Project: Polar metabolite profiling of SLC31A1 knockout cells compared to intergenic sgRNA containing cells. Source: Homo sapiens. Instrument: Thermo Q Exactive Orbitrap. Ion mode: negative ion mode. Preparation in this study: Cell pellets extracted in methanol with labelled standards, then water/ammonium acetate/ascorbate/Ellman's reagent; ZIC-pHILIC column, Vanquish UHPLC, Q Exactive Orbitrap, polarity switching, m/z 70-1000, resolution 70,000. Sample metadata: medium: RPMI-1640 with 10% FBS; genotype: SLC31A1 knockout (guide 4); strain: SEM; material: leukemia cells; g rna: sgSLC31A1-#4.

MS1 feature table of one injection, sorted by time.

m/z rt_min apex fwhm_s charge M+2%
332.062 8.01 2.2e5 9 - -
240.051 8.01 2.0e5 7 - -
242.067 8.01 2.0e5 15 - -
330.083 8.01 1.9e5 18 - -
381.079 8.03 2.3e6 18 1 -
184.025 8.03 1.1e6 31 - -
172.025 8.03 1.0e6 21 - -
304.073 8.03 9.6e5 8 - -
375.057 8.03 6.7e5 15 - -
399.089 8.03 6.4e5 12 - -
299.041 8.03 5.6e5 20 - -
143.035 8.03 5.3e5 13 - -
203.020 8.03 4.0e5 15 - -
276.072 8.03 3.8e5 15 - -
419.035 8.03 3.7e5 20 - -
285.025 8.03 3.6e5 21 - -
358.047 8.03 3.4e5 12 - -
318.064 8.03 3.3e5 14 - -
277.943 8.03 2.9e5 14 - -
138.002 8.03 2.8e5 24 - -
318.083 8.03 2.6e5 18 - -
421.020 8.03 2.5e5 12 - -
85.029 8.03 2.5e5 22 - -
433.099 8.03 2.4e5 22 - -
373.078 8.03 2.4e5 15 - -
339.036 8.03 2.3e5 12 - -
376.089 8.03 2.3e5 12 - -
343.067 8.03 2.1e5 17 - -
309.083 8.05 2.2e6 14 1 -
359.043 8.05 1.3e6 10 - -
110.025 8.05 9.4e5 23 - -
86.025 8.05 9.1e5 20 - -
141.019 8.05 7.4e5 26 - -
390.086 8.05 6.0e5 12 - -
405.085 8.05 4.8e5 21 - -
493.100 8.05 4.7e5 15 - -
689.028 8.05 4.5e5 14 - -
377.073 8.05 4.4e5 17 - -
216.051 8.05 4.0e5 18 - -
417.067 8.05 3.4e5 16 - -
315.036 8.05 3.2e5 17 - -
274.057 8.05 3.0e5 14 - -
379.978 8.05 2.7e5 14 - -
524.035 8.05 2.4e5 7 - -
163.113 8.05 2.3e5 71 - -
227.067 8.05 2.3e5 8 - -
331.059 8.05 2.3e5 15 - -
122.025 8.05 2.2e5 28 - -
183.013 8.05 2.0e5 18 - -
357.047 8.05 2.0e5 22 - -
419.064 8.05 1.9e5 8 - -
336.074 8.07 2.4e6 13 1 -
359.079 8.07 1.1e6 10 1 -
249.061 8.07 8.7e5 21 - -
173.046 8.07 8.4e5 14 - -
347.062 8.07 7.5e5 21 - -
278.068 8.07 6.1e5 9 - -
288.072 8.07 5.8e5 21 - -
185.969 8.07 5.8e5 12 - -
423.095 8.07 5.6e5 13 - -
327.020 8.07 5.4e5 9 - -
302.052 8.07 5.1e5 13 - -
349.059 8.07 4.8e5 17 - -
272.041 8.07 4.1e5 12 - -
388.069 8.07 4.1e5 13 - -
391.069 8.07 3.9e5 23 - -
311.041 8.07 2.9e5 13 - -
358.083 8.07 2.8e5 6 - -
139.004 8.07 2.7e5 25 - -
368.029 8.07 2.6e5 7 - -
798.967 8.07 2.6e5 6 - -
422.075 8.07 2.5e5 13 - -
397.099 8.07 2.4e5 12 - -
139.040 8.07 2.3e5 21 - -
523.111 8.07 2.1e5 7 - -
424.973 8.07 2.0e5 7 - -
228.051 8.07 1.9e5 25 - -
115.040 8.07 1.9e5 7 - -
333.063 8.09 2.3e6 9 - -
363.074 8.09 1.2e6 9 - -
437.074 8.09 1.2e6 10 - -
352.069 8.09 1.0e6 9 - -
273.062 8.09 9.0e5 20 - -
308.079 8.09 8.4e5 8 - -
290.069 8.09 8.4e5 10 - -
113.024 8.09 7.0e5 21 - -
191.056 8.09 6.9e5 10 - -
435.095 8.09 6.7e5 14 - -
360.990 8.09 5.9e5 9 - -
138.968 8.09 5.2e5 9 - -
243.051 8.09 4.4e5 17 - -
257.030 8.09 4.4e5 15 - -
361.069 8.09 3.9e5 6 - -
378.085 8.09 3.9e5 17 - -
438.106 8.09 3.9e5 9 - -
262.074 8.09 3.7e5 12 - -
465.105 8.09 3.7e5 14 - -
264.044 8.09 2.9e5 21 - -
393.104 8.09 2.9e5 15 - -
391.089 8.09 2.8e5 13 - -
151.994 8.09 2.8e5 28 - -
241.035 8.09 2.6e5 24 - -
407.084 8.09 2.5e5 24 - -
403.556 8.09 1.9e5 8 - -
283.013 8.11 2.0e6 10 - -
361.058 8.11 9.8e5 10 - -
421.091 8.11 9.7e5 6 - -
350.054 8.11 7.7e5 9 - -
223.046 8.11 6.7e5 32 - -
367.069 8.11 5.7e5 9 - -
422.111 8.11 5.5e5 6 - -
314.088 8.11 4.4e5 14 - -
463.090 8.11 4.2e5 16 - -
298.057 8.11 3.8e5 13 - -
387.038 8.11 3.4e5 18 - -
272.054 8.11 3.1e5 15 - -
420.095 8.11 2.9e5 13 - -
362.078 8.11 2.9e5 7 - -
421.079 8.11 2.8e5 20 - -
479.085 8.11 2.5e5 21 - -
307.083 8.11 2.4e5 6 - -
362.054 8.12 1.8e6 14 - -
357.030 8.12 3.6e5 8 - -
161.026 8.12 3.5e5 14 - -
486.055 8.12 3.4e5 7 - -
265.002 8.12 3.1e5 9 - -
378.073 8.12 2.9e5 8 - -
115.004 8.12 2.7e5 28 - -
436.078 8.12 2.7e5 9 - -
467.084 8.12 2.5e5 23 - -
451.090 8.12 2.5e5 9 - -
315.053 8.12 2.0e5 8 - -
365.089 8.14 1.8e6 7 - -
295.067 8.14 1.2e6 13 - -
391.001 8.14 1.1e6 8 1 -
82.030 8.14 7.8e5 32 - -
239.004 8.14 6.3e5 10 - -
400.056 8.14 4.0e5 8 - -
230.048 8.14 4.0e5 8 - -
409.079 8.14 3.8e5 14 - -
197.996 8.14 3.6e5 21 - -
312.001 8.14 2.9e5 10 - -
261.073 8.14 2.6e5 9 - -
243.062 8.14 2.4e5 11 - -
401.040 8.14 2.3e5 7 - -
125.024 8.16 1.2e6 21 - -
379.069 8.16 1.1e6 9 - -
393.084 8.16 1.1e6 10 - -
376.050 8.16 4.4e5 7 - -
465.069 8.16 4.2e5 14 - -
345.064 8.16 4.2e5 13 - -
287.052 8.16 4.2e5 9 - -
245.078 8.16 2.8e5 10 - -
514.050 8.16 2.6e5 7 - -
157.051 8.16 1.9e5 10 - -
117.019 8.18 1.6e6 14 - -
183.030 8.18 8.4e5 18 - -
153.019 8.18 6.5e5 22 - -
432.107 8.18 5.9e5 6 - -
224.020 8.18 4.4e5 13 - -
315.064 8.18 3.8e5 6 - -
328.013 8.18 3.7e5 9 - -
135.039 8.18 3.0e5 7 - -
135.971 8.18 2.6e5 10 - -
235.046 8.20 1.6e6 14 - -
344.078 8.20 6.5e5 8 - -
81.046 8.20 5.2e5 23 - -
155.018 8.20 4.4e5 24 - -
95.980 8.20 4.1e5 28 - -
264.061 8.20 4.0e5 8 - -
122.991 8.20 3.7e5 32 - -
236.077 8.20 3.4e5 17 - -
180.030 8.20 3.2e5 14 - -
424.121 8.20 2.5e5 5 - -
307.190 8.20 1.9e5 7 - -
276.041 8.22 2.2e6 13 - -
262.062 8.22 9.7e5 22 - -
233.047 8.22 8.7e5 15 - -
349.014 8.22 4.8e5 9 - -
305.024 8.22 4.1e5 8 - -
307.033 8.22 4.0e5 9 - -
226.036 8.22 2.8e5 28 - -
143.108 8.22 2.7e5 28 - -
102.999 8.22 2.6e5 6 - -
373.058 8.22 2.0e5 10 - -
219.051 8.24 2.3e6 11 - -
135.025 8.24 1.2e6 9 - -
372.073 8.24 7.1e5 7 - -
365.073 8.24 5.6e5 26 - -
411.096 8.24 4.3e5 6 - -
332.043 8.24 3.7e5 10 - -
270.062 8.24 3.5e5 26 - -
291.053 8.26 2.2e6 11 - -
387.066 8.26 5.4e5 9 - -
365.053 8.26 4.4e5 7 - -
195.051 8.26 3.9e5 5 - -
183.041 8.26 3.1e5 9 - -
275.021 8.26 2.3e5 7 - -
83.762 8.26 2.1e5 6 - -
169.014 8.26 1.8e5 9 - -
153.031 8.28 2.1e6 31 - -
109.041 8.28 1.5e6 9 - -
157.062 8.28 1.2e6 11 - -
403.111 8.28 8.7e5 9 - -
311.007 8.28 5.3e5 13 - -
247.063 8.28 3.7e5 9 - -
446.990 8.30 2.2e6 9 1 -
375.085 8.30 7.7e5 5 - -
353.053 8.30 6.6e5 11 - -
247.027 8.30 4.2e5 13 - -
525.066 8.30 3.7e5 6 - -
96.977 8.30 3.4e5 33 - -
351.002 8.32 9.9e5 21 - -
449.006 8.32 9.3e5 6 - -
293.068 8.32 8.6e5 16 - -
80.965 8.32 6.3e5 3 - -
203.037 8.32 6.3e5 16 - -
202.049 8.32 3.3e5 10 - -
85.010 8.32 3.2e5 9 - -
418.995 8.34 2.4e6 10 - -
71.014 8.34 1.7e6 6 - -
103.007 8.34 1.0e6 13 - -
421.011 8.34 7.3e5 9 - -
325.058 8.34 6.5e5 5 - -
517.050 8.35 2.1e6 7 - -
349.039 8.35 2.1e6 11 - -
351.055 8.35 1.1e6 13 - -
335.062 8.35 1.0e6 29 - -
83.014 8.35 4.1e5 7 - -
338.077 8.37 2.1e6 10 - -
321.045 8.37 1.3e6 26 - -
101.004 8.37 8.6e5 13 - -
367.100 8.37 8.0e5 9 - -
211.001 8.37 6.6e5 8 - -
337.088 8.37 5.7e5 6 - -
145.014 8.39 1.9e6 29 - -
72.993 8.39 9.5e5 7 - -
212.056 8.39 9.5e5 14 - -
87.009 8.41 2.1e6 15 - -
301.078 8.41 1.4e6 8 - -
331.088 8.41 1.3e6 9 - -
306.042 8.41 5.7e5 14 - -
394.009 8.41 5.0e5 18 - -
176.986 8.43 1.1e6 13 - -
162.968 8.43 8.6e5 15 - -
101.004 8.45 1.4e6 10 - -
185.009 8.45 1.1e6 15 - -
266.030 8.45 5.2e5 14 - -
291.083 8.49 2.3e6 14 - -
302.052 8.49 6.6e5 15 - -
308.981 8.49 5.9e5 19 - -
168.984 8.49 5.1e5 10 - -
279.040 8.51 1.9e6 11 - -
135.050 8.51 1.3e6 14 - -
278.930 8.51 1.0e6 13 - -
155.000 8.51 1.0e6 13 - -
285.025 8.53 4.9e5 11 - -
118.015 8.55 1.8e6 10 - -
320.998 8.55 1.3e6 9 - -
318.083 8.55 7.1e5 11 - -
366.970 8.55 6.6e5 41 - -
397.964 8.55 5.6e5 22 - -
279.174 8.55 5.2e5 6 - -
82.030 8.55 4.1e5 11 - -
152.989 8.56 8.1e5 272 - -
351.093 8.56 6.7e5 13 - -
262.037 8.56 6.4e5 7 - -
199.805 8.58 4.7e5 15 - -
299.041 8.58 4.5e5 14 - -
205.035 8.58 3.7e5 14 - -
217.083 8.60 9.5e5 11 - -
88.988 8.60 5.0e5 28 - -
428.029 8.60 4.5e5 9 - -
124.988 8.60 4.3e5 22 - -
218.067 8.60 3.6e5 17 - -
244.046 8.62 2.0e6 16 - -
192.051 8.62 1.0e6 15 - -
132.868 8.62 7.5e5 18 - -
134.865 8.62 5.5e5 17 - -
262.056 8.62 4.4e5 14 - -
291.053 8.62 3.9e5 11 - -
136.892 8.62 3.4e5 14 - -
269.030 8.62 3.2e5 14 - -
394.979 8.62 3.1e5 11 - -
119.035 8.62 3.1e5 14 - -
192.988 8.62 3.0e5 14 - -
241.035 8.62 2.5e5 17 - -
587.111 8.62 2.4e5 15 - -
185.029 8.62 2.3e5 13 - -
465.105 8.62 2.1e5 5 - -
273.025 8.62 2.1e5 13 - -
369.013 8.64 1.9e6 14 - -
307.066 8.64 1.8e6 13 - -
248.046 8.64 1.6e6 14 1 -
189.052 8.64 9.1e5 14 - -
277.037 8.64 8.4e5 20 - -
222.062 8.64 7.3e5 14 - -
160.842 8.64 5.4e5 14 - -
364.991 8.64 5.2e5 15 - -
365.043 8.64 4.7e5 11 - -
110.025 8.64 3.6e5 16 - -
446.990 8.64 3.6e5 15 - -
259.984 8.64 3.3e5 24 - -
252.073 8.64 2.5e5 8 - -
105.008 8.64 2.5e5 8 - -
298.057 8.64 2.3e5 20 - -
92.928 8.64 1.9e5 8 - -
207.051 8.66 2.2e6 21 - -
309.082 8.66 1.6e6 11 1 -
259.046 8.66 1.1e6 15 - -
229.035 8.66 1.0e6 11 - -
152.996 8.66 4.4e5 9 - -
392.051 8.66 4.1e5 7 - -
73.029 8.66 3.3e5 18 - -
137.024 8.66 3.2e5 21 - -
232.046 8.66 3.1e5 13 - -
389.072 8.66 2.9e5 22 - -
426.955 8.66 2.8e5 14 - -
306.037 8.66 2.8e5 16 - -
219.032 8.66 2.6e5 14 - -
206.031 8.66 2.1e5 11 - -
184.025 8.68 2.1e6 16 - -
217.035 8.68 1.9e6 14 - -
183.007 8.68 1.6e6 13 - -
357.068 8.68 1.3e6 9 - -
393.049 8.68 1.1e6 9 - -
202.036 8.68 1.1e6 13 - -
214.036 8.68 9.6e5 15 - -
385.063 8.68 8.7e5 8 - -
485.078 8.68 7.5e5 11 - -
427.073 8.68 7.2e5 8 - -
139.040 8.68 6.8e5 13 - -
502.979 8.68 4.0e5 9 - -
329.052 8.68 3.5e5 17 - -
168.012 8.68 2.7e5 10 - -
286.057 8.68 2.6e5 13 - -
98.967 8.70 2.1e6 14 - -
586.993 8.70 2.0e6 10 1 19
364.057 8.70 1.9e6 14 - -
291.036 8.70 1.6e6 14 1 -
219.051 8.70 1.3e6 13 - -
160.025 8.70 1.1e6 18 - -
71.014 8.70 1.1e6 18 - -
331.067 8.70 9.6e5 11 - -
170.046 8.70 8.4e5 13 - -
236.078 8.70 7.9e5 17 - -
111.009 8.70 6.6e5 25 - -
273.042 8.70 5.8e5 9 - -
185.004 8.70 5.5e5 10 - -
250.046 8.70 5.1e5 10 - -
405.029 8.70 4.8e5 8 - -
162.839 8.70 3.4e5 14 - -
173.009 8.70 3.1e5 23 - -
204.051 8.70 2.8e5 20 - -
228.051 8.70 2.8e5 20 - -
175.025 8.70 2.5e5 10 - -
367.088 8.70 2.4e5 18 - -
439.073 8.70 2.1e5 5 - -
84.009 8.70 1.8e5 10 - -
97.029 8.70 1.8e5 6 - -
220.046 8.72 1.5e6 16 - -
379.069 8.72 1.2e6 13 - -
435.059 8.72 8.3e5 9 - -
304.036 8.72 7.5e5 9 - -
422.003 8.72 7.3e5 11 - -
253.056 8.72 7.2e5 11 - -
83.014 8.72 7.1e5 10 - -
161.026 8.72 6.6e5 10 - -
270.062 8.72 4.6e5 17 - -
425.003 8.72 4.6e5 6 - -
345.047 8.72 4.2e5 14 - -
397.008 8.72 4.1e5 13 - -
275.013 8.72 4.1e5 102 - -
378.073 8.72 3.5e5 15 - -
483.063 8.72 3.1e5 10 - -
202.055 8.72 3.0e5 7 - -
276.072 8.72 2.8e5 24 - -
246.057 8.72 2.4e5 6 - -
226.036 8.72 2.2e5 8 - -
199.025 8.74 2.3e6 22 1 -
493.064 8.74 1.0e6 14 - -
420.059 8.74 4.3e5 8 - -
301.057 8.74 4.2e5 10 - -
198.041 8.74 3.6e5 28 - -
315.072 8.74 3.3e5 7 - -
492.068 8.74 3.1e5 11 - -
143.035 8.74 3.0e5 15 - -
285.073 8.74 2.5e5 9 - -
301.033 8.74 2.3e5 13 - -
157.014 8.76 4.7e5 13 - -
210.041 8.76 4.6e5 14 - -
563.047 8.76 4.2e5 7 - -
290.051 8.76 3.4e5 17 - -
434.063 8.76 3.0e5 9 - -
197.977 8.76 3.0e5 7 - -
255.051 8.76 2.8e5 18 - -
230.067 8.76 2.6e5 10 - -
156.030 8.76 2.3e5 13 - -
251.077 8.76 1.9e5 13 - -
245.030 8.77 1.9e6 14 1 -
